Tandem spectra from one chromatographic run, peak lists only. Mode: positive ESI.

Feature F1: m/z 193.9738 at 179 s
mz = [58.066, 107.050, 135.044, 152.947, 170.958]
RelativeIntensity = [29, 9, 100, 4, 4]

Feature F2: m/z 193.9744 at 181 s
mz = [58.066, 107.049, 135.044, 152.947]
RelativeIntensity = [32, 6, 100, 3]

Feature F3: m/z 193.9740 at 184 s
mz = [58.066, 107.049, 135.044, 170.958]
RelativeIntensity = [23, 9, 100, 3]

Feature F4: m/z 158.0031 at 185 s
mz = [78.998, 79.022, 97.008, 106.992, 125.003]
RelativeIntensity = [11, 4, 40, 28, 100]

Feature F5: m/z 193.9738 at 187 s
mz = [58.066, 107.049, 135.044, 170.958]
RelativeIntensity = [28, 6, 100, 4]

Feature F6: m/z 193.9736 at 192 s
mz = [58.066, 90.075, 107.049, 135.044, 170.957]
RelativeIntensity = [30, 3, 11, 100, 6]

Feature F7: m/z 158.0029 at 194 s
mz = [78.998, 79.022, 97.008, 102.092, 106.992, 125.003]
RelativeIntensity = [15, 4, 38, 3, 29, 100]

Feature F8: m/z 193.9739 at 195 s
mz = [58.066, 107.050, 135.044]
RelativeIntensity = [33, 12, 100]

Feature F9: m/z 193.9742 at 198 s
mz = [58.066, 107.050, 135.044, 152.948, 170.958]
RelativeIntensity = [22, 10, 100, 3, 5]

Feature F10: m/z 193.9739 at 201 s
mz = [58.066, 107.049, 135.044]
RelativeIntensity = [27, 10, 100]

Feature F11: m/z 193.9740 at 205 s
mz = [58.066, 107.049, 135.044, 152.948, 170.958]
RelativeIntensity = [30, 6, 100, 4, 7]

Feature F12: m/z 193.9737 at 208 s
mz = [58.066, 107.049, 135.044, 170.957]
RelativeIntensity = [25, 11, 100, 4]

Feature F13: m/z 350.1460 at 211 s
mz = [98.976, 105.074, 107.050, 112.991, 116.987, 134.997, 135.081, 136.084, 209.118, 225.043, 350.145]
RelativeIntensity = [48, 6, 20, 6, 14, 7, 100, 7, 16, 18, 76]

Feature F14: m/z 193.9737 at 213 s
mz = [58.066, 107.049, 135.044, 170.956]
RelativeIntensity = [23, 12, 100, 3]

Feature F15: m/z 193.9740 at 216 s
mz = [58.066, 107.050, 135.044, 152.947, 170.957]
RelativeIntensity = [25, 10, 100, 3, 3]

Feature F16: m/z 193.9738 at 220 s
mz = [58.066, 107.049, 135.044, 152.947, 170.957]
RelativeIntensity = [26, 11, 100, 4, 8]

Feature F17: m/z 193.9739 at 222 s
mz = [58.066, 107.050, 135.044, 170.958]
RelativeIntensity = [32, 9, 100, 6]

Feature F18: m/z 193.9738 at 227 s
mz = [58.066, 107.049, 135.044, 152.947, 164.043, 170.957]
RelativeIntensity = [31, 10, 100, 4, 3, 5]

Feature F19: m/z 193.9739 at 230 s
mz = [58.066, 91.969, 107.049, 135.044]
RelativeIntensity = [24, 3, 6, 100]

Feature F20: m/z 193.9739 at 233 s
mz = [58.066, 107.049, 135.044, 170.957]
RelativeIntensity = [26, 9, 100, 5]

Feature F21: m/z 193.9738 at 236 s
mz = [58.066, 107.049, 135.044, 170.958]
RelativeIntensity = [27, 7, 100, 7]

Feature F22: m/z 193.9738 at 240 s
mz = [58.066, 64.016, 107.049, 135.044, 152.947]
RelativeIntensity = [29, 3, 11, 100, 4]

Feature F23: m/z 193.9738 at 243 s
mz = [58.066, 107.049, 132.165, 135.044, 170.958]
RelativeIntensity = [32, 9, 3, 100, 4]

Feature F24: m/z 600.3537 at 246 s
mz = [69.071, 71.050, 131.049, 225.127, 247.096, 262.120, 263.128, 267.138, 279.159, 331.191, 349.201, 391.192, 409.201, 461.233, 479.242, 497.253, 515.263, 547.306]
RelativeIntensity = [12, 10, 53, 24, 12, 23, 9, 9, 6, 27, 21, 11, 28, 14, 100, 48, 46, 24]

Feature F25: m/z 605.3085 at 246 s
mz = [55.001, 186.985, 268.235, 386.476, 459.212, 477.225, 507.884, 536.239, 568.730, 605.308]
RelativeIntensity = [3, 3, 3, 4, 4, 100, 4, 17, 4, 91]

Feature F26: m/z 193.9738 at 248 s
mz = [58.066, 91.963, 107.049, 135.044, 170.958]
RelativeIntensity = [25, 4, 9, 100, 3]

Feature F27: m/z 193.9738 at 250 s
mz = [58.066, 107.050, 135.044]
RelativeIntensity = [36, 11, 100]

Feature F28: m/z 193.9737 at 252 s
mz = [58.066, 107.050, 135.044, 152.947, 170.957]
RelativeIntensity = [27, 9, 100, 5, 5]

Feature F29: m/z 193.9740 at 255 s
mz = [58.066, 107.050, 135.044, 152.947, 170.959]
RelativeIntensity = [30, 11, 100, 4, 7]

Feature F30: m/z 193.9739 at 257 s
mz = [58.066, 107.049, 132.945, 135.044]
RelativeIntensity = [22, 10, 3, 100]

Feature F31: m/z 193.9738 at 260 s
mz = [58.066, 107.050, 135.044, 178.790]
RelativeIntensity = [29, 7, 100, 3]

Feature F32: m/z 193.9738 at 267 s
mz = [58.066, 107.049, 135.044, 170.957]
RelativeIntensity = [25, 8, 100, 6]

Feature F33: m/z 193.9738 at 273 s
mz = [58.066, 107.050, 135.044, 152.947]
RelativeIntensity = [29, 9, 100, 4]

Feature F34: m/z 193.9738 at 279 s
mz = [58.066, 107.049, 135.044, 170.957]
RelativeIntensity = [25, 11, 100, 7]

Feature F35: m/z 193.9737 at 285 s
mz = [58.066, 107.049, 135.044, 170.957]
RelativeIntensity = [23, 6, 100, 6]

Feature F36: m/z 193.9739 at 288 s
mz = [58.066, 91.962, 107.050, 135.044, 152.948]
RelativeIntensity = [26, 4, 10, 100, 3]

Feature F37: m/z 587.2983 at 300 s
mz = [60.890, 89.965, 122.162, 127.092, 163.960, 264.822, 267.314, 459.214, 503.200, 518.227, 587.297]
RelativeIntensity = [4, 3, 3, 3, 4, 4, 4, 100, 6, 11, 53]

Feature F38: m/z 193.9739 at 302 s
mz = [57.954, 58.066, 79.089, 91.962, 107.050, 135.044, 136.954]
RelativeIntensity = [3, 21, 3, 3, 7, 100, 3]

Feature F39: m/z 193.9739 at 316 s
mz = [58.066, 91.079, 107.049, 135.044, 152.948, 170.958]
RelativeIntensity = [25, 3, 11, 100, 4, 4]

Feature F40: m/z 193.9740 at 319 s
mz = [58.066, 91.969, 107.049, 130.852, 135.044, 170.958]
RelativeIntensity = [32, 8, 9, 4, 100, 7]

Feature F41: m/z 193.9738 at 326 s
mz = [58.066, 107.050, 135.044, 170.958]
RelativeIntensity = [26, 11, 100, 5]

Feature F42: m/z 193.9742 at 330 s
mz = [58.066, 107.050, 135.044, 182.025]
RelativeIntensity = [25, 9, 100, 5]

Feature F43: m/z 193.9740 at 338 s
mz = [58.066, 107.049, 135.044, 170.958]
RelativeIntensity = [31, 11, 100, 5]

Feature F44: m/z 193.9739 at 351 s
mz = [58.066, 107.050, 113.868, 135.044]
RelativeIntensity = [29, 10, 5, 100]

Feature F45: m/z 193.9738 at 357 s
mz = [58.066, 107.049, 117.868, 125.907, 135.044, 144.935]
RelativeIntensity = [26, 12, 4, 4, 100, 5]

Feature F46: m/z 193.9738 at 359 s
mz = [58.066, 65.084, 68.057, 98.943, 107.050, 114.063, 127.922, 135.044, 170.957, 189.920]
RelativeIntensity = [23, 4, 4, 5, 7, 5, 5, 100, 5, 5]

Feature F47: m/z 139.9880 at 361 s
mz = [57.936, 59.914, 71.937, 74.097, 83.939, 84.960, 116.972, 118.947, 134.934]
RelativeIntensity = [19, 6, 6, 14, 6, 6, 100, 7, 7]

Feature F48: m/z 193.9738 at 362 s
mz = [58.066, 63.944, 107.050, 135.044]
RelativeIntensity = [27, 5, 10, 100]

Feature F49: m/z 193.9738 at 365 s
mz = [58.066, 107.050, 107.121, 135.044, 144.906]
RelativeIntensity = [25, 8, 5, 100, 5]

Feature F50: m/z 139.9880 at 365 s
mz = [57.936, 74.097, 80.974, 116.972]
RelativeIntensity = [19, 9, 6, 100]

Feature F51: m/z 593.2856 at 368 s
mz = [103.985, 375.156, 443.220, 464.248, 465.201, 509.194, 524.215, 593.286]
RelativeIntensity = [7, 4, 23, 3, 100, 5, 20, 54]

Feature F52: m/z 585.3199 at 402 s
mz = [215.890, 443.219, 500.127, 516.246, 585.318]
RelativeIntensity = [4, 100, 4, 19, 61]

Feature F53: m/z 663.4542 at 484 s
mz = [57.071, 251.047, 327.078, 383.141, 439.203, 495.266, 551.328, 607.392, 663.454]
RelativeIntensity = [26, 4, 54, 48, 62, 100, 27, 41, 44]

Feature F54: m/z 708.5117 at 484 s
mz = [52.936, 57.071, 59.957, 327.078, 383.139, 396.473, 439.204, 495.266, 551.326, 607.389, 663.354, 663.449]
RelativeIntensity = [5, 23, 6, 18, 39, 5, 59, 100, 50, 16, 6, 32]

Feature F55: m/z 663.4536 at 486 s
mz = [57.071, 251.047, 327.078, 383.140, 439.203, 495.266, 551.329, 607.390, 663.453]
RelativeIntensity = [20, 3, 43, 36, 52, 100, 28, 40, 42]

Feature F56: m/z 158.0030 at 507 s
mz = [78.998, 97.008, 106.992, 125.003]
RelativeIntensity = [14, 42, 30, 100]

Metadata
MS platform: LTQ Orbitrap
Preparation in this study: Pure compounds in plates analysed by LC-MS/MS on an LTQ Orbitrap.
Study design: A library of pure natural compounds isolated from plants by a pharmaceutical company was analysed by LC-MS/MS to build reference spectra. Each run is a different standard; there is no experimental comparison.
Sample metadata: run type: standard; material: pure plant-derived natural compounds; method: LTQ Orbitrap, LC-MS/MS
Dataset: MSMS-Chooser-[PF076-STDS-01]
MassIVE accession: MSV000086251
